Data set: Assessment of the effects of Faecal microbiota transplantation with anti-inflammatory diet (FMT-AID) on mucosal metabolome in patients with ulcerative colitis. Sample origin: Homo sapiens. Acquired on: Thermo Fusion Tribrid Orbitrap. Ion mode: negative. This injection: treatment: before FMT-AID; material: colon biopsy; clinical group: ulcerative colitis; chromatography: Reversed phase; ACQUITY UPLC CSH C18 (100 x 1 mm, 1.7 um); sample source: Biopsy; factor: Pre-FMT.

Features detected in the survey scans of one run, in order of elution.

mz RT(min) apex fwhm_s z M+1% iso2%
268.0711 2.98 6.5e4 21 - - -
173.5394 2.98 3.5e4 12 - - -
142.9961 2.98 3.4e4 108 - - -
267.0822 2.98 3.2e4 23 - - -
385.0095 2.98 2.5e4 23 - - -
267.0670 2.98 2.5e4 18 - - -
479.9836 2.98 2.1e4 21 - - -
285.0730 2.98 1.9e4 28 - - -
471.0361 2.98 1.9e4 27 - - -
76.0119 2.98 1.9e4 108 - - -
343.0898 2.98 1.6e4 25 - - -
352.0513 2.98 1.6e4 25 - - -
89.0257 2.98 1.4e4 20 - - -
625.1240 2.98 9.7e3 14 - - -
409.9804 2.98 9.0e3 20 - - -
501.9657 2.98 8.9e3 20 - - -
371.1210 2.98 8.8e3 11 - - -
247.9626 2.98 8.1e3 11 - - -
173.1182 2.98 7.7e3 21 - - -
75.0098 2.98 6.9e3 39 - - -
132.0301 2.98 6.9e3 32 - - -
195.0663 2.98 6.3e3 11 - - -
204.9667 3.01 1.6e4 115 - - -
160.8926 3.01 1.4e4 151 - - -
190.8884 3.01 1.3e4 135 - - -
533.0066 3.01 1.1e4 25 - - -
327.0293 3.01 7.9e3 14 - - -
393.0198 3.01 7.9e3 18 - - -
145.9416 3.01 6.2e3 34 - - -
305.9318 3.04 1.5e4 105 - - -
297.0318 3.04 1.1e4 44 - - -
159.1026 3.04 7.4e3 94 - - -
108.0453 3.04 6.0e3 12 - - -
173.0067 3.07 2.0e4 103 - - -
90.9972 3.07 1.0e4 43 - - -
320.8865 3.07 8.7e3 71 - - -
259.0438 3.07 8.1e3 9 - - -
309.0223 3.07 7.6e3 35 - - -
205.9156 3.07 6.4e3 34 - - -
309.8702 3.10 9.0e3 46 - - -
182.0458 3.10 7.1e3 46 - - -
186.9295 3.12 1.8e4 73 - - -
233.9469 3.12 1.2e4 137 - - -
132.8677 3.12 1.2e4 69 - - -
299.9192 3.12 1.1e4 73 - - -
248.9096 3.12 9.7e3 73 - - -
237.9078 3.12 8.6e3 62 - - -
307.8561 3.12 7.3e3 30 - - -
208.9170 3.12 7.0e3 20 - - -
212.0235 3.12 6.9e3 25 - - -
216.0514 3.12 5.9e3 18 - - -
173.9261 3.15 4.2e4 91 - - -
91.0129 3.15 3.7e4 18 - - -
353.8962 3.15 2.9e4 73 - - -
258.9162 3.15 1.8e4 78 - - -
219.9313 3.15 1.2e4 67 - - -
433.8717 3.15 1.0e4 48 - - -
172.0615 3.15 9.9e3 384 - - -
223.0460 3.15 9.8e3 108 - - -
309.8797 3.15 9.7e3 36 - - -
326.9037 3.15 7.6e3 46 - - -
443.8656 3.15 7.1e3 43 - - -
400.2567 3.15 7.0e3 23 - - -
172.9578 3.15 5.9e3 11 - - -
310.9312 3.18 6.3e4 76 - - -
129.9756 3.18 4.8e4 94 - - -
378.9186 3.18 2.8e4 71 - - -
241.8827 3.18 2.5e4 80 - - -
179.9362 3.18 2.5e4 96 - - -
316.9481 3.18 2.1e4 57 - - -
162.8934 3.18 1.9e4 215 - - -
163.9413 3.18 1.5e4 105 - - -
291.8652 3.18 1.4e4 66 - - -
162.0488 3.18 1.4e4 444 - - -
286.0253 3.18 1.2e4 30 - - -
184.9856 3.18 1.2e4 119 - - -
440.8891 3.18 1.2e4 69 - - -
248.9188 3.18 1.1e4 73 - - -
283.9134 3.18 1.0e4 71 - - -
329.8386 3.18 8.7e3 16 - - -
257.0781 3.18 8.1e3 14 - - -
268.8686 3.18 7.8e3 46 - - -
176.9521 3.18 6.9e3 18 - - -
155.0713 3.18 6.4e3 44 - - -
214.0486 3.18 6.4e3 20 - - -
300.9023 3.18 5.3e3 21 - - -
361.0907 3.21 4.8e4 12 - - -
378.0808 3.21 2.3e4 12 - - -
261.8511 3.21 2.1e4 76 - - -
232.9446 3.21 1.6e4 98 - - -
351.0619 3.21 1.5e4 11 - - -
163.8973 3.21 1.2e4 66 - - -
123.9463 3.21 1.1e4 115 - - -
265.8511 3.21 8.9e3 59 - - -
489.2316 3.21 8.3e3 18 - - -
170.9414 3.21 8.1e3 83 - - -
252.9164 3.21 8.1e3 44 - - -
311.8336 3.21 8.0e3 44 - - -
102.9486 3.21 7.1e3 48 - - -
174.9606 3.21 6.4e3 36 - - -
167.0210 3.21 6.2e3 18 - - -
118.0508 3.21 5.3e3 12 - - -
205.9359 3.24 2.4e4 108 - - -
119.9468 3.24 1.9e4 62 - - -
187.8888 3.24 9.4e3 107 - - -
103.9201 3.24 8.8e3 96 - - -
229.1446 3.24 8.1e3 213 - - -
134.8649 3.24 8.0e3 36 - - -
132.0746 3.24 7.9e3 67 - - -
259.9339 3.24 6.8e3 28 - - -
359.8526 3.24 6.5e3 32 - - -
316.8875 3.24 6.2e3 16 - - -
390.8745 3.24 6.2e3 23 - - -
248.9606 3.27 5.8e4 85 - - -
335.8911 3.27 5.6e4 75 - - -
233.9309 3.27 3.5e4 307 - - -
371.9011 3.27 2.8e4 69 - - -
307.8907 3.27 2.6e4 71 - - -
236.9296 3.27 2.4e4 252 - - -
375.8781 3.27 1.6e4 50 - - -
199.0724 3.27 1.1e4 28 - - -
232.9148 3.27 1.0e4 87 - - -
421.8837 3.27 1.0e4 57 - - -
356.8307 3.27 1.0e4 64 - - -
446.9060 3.27 9.8e3 43 - - -
234.9774 3.27 8.9e3 46 - - -
197.9402 3.27 8.4e3 51 - - -
121.9438 3.27 7.4e3 34 - - -
226.9661 3.27 7.2e3 39 - - -
228.9967 3.30 3.8e4 217 - - -
611.1452 3.30 3.6e4 18 1 27 -
257.9137 3.30 3.0e4 75 - - -
365.8838 3.30 2.6e4 75 - - -
229.8743 3.30 1.6e4 75 - - -
248.9001 3.30 1.4e4 83 - - -
633.1269 3.30 9.1e3 12 - - -
325.9012 3.30 9.0e3 60 - - -
437.8486 3.30 8.9e3 46 - - -
91.2350 3.30 7.1e3 16 - - -
196.9411 3.30 7.1e3 37 - - -
215.8686 3.30 6.5e3 30 - - -
88.0402 3.30 6.4e3 14 - - -
148.9389 3.30 6.3e3 34 - - -
135.9019 3.30 6.3e3 48 - - -
146.9232 3.33 2.9e4 73 - - -
275.8799 3.33 2.1e4 78 - - -
218.0671 3.33 1.2e4 23 - - -
345.1418 3.33 9.7e3 9 - - -
385.8678 3.33 8.5e3 30 - - -
283.1553 3.33 7.5e3 23 - - -
119.9074 3.33 7.3e3 27 - - -
232.9319 3.33 6.5e3 50 - - -
404.1789 3.36 5.1e4 23 1 19 -
90.9941 3.36 4.7e4 37 - - -
352.8538 3.36 2.1e4 73 - - -
275.9187 3.36 2.0e4 69 - - -
89.0151 3.36 1.5e4 59 - - -
209.9269 3.36 1.4e4 311 - - -
291.8839 3.36 1.3e4 82 - - -
369.8611 3.36 1.2e4 73 - - -
359.8713 3.36 9.6e3 64 - - -
114.9897 3.36 9.0e3 108 - - -
116.9146 3.36 8.6e3 114 - - -
112.9724 3.36 7.5e3 30 - - -
118.0589 3.36 7.3e3 12 - - -
90.9082 3.36 6.0e3 32 - - -
164.9474 3.39 5.4e4 107 - - -
226.9181 3.39 2.7e4 110 - - -
101.9407 3.39 1.5e4 251 - - -
208.9346 3.39 1.3e4 73 - - -
233.9105 3.39 1.2e4 73 - - -
290.9673 3.39 1.1e4 67 - - -
136.0331 3.39 1.0e4 242 - - -
254.9171 3.39 9.5e3 43 - - -
164.8954 3.39 9.4e3 103 - - -
102.9331 3.39 9.3e3 21 - - -
212.0234 3.39 8.8e3 11 - - -
385.8737 3.39 7.6e3 64 - - -
180.8996 3.39 7.3e3 12 - - -
178.0179 3.39 6.8e3 16 - - -
184.0979 3.39 6.1e3 25 - - -
309.0223 3.39 5.9e3 11 - - -
303.9137 3.42 4.7e4 75 - - -
184.9159 3.42 3.1e4 108 - - -
112.9990 3.42 2.1e4 71 - - -
231.0446 3.42 1.2e4 34 - - -
283.8931 3.42 9.3e3 67 - - -
208.9322 3.42 9.3e3 83 - - -
357.8731 3.42 7.5e3 23 - - -
181.0505 3.42 5.6e3 12 - - -
219.0776 3.45 3.3e4 16 - - -
372.9740 3.45 1.3e4 59 - - -
328.9039 3.45 1.2e4 64 - - -
403.8787 3.45 8.9e3 62 - - -
336.8908 3.45 7.6e3 34 - - -
277.8768 3.45 6.9e3 41 - - -
238.9318 3.45 6.0e3 14 - - -
133.9234 3.45 6.0e3 18 - - -
383.1145 3.48 2.4e4 11 - - -
418.0300 3.48 1.5e4 43 - - -
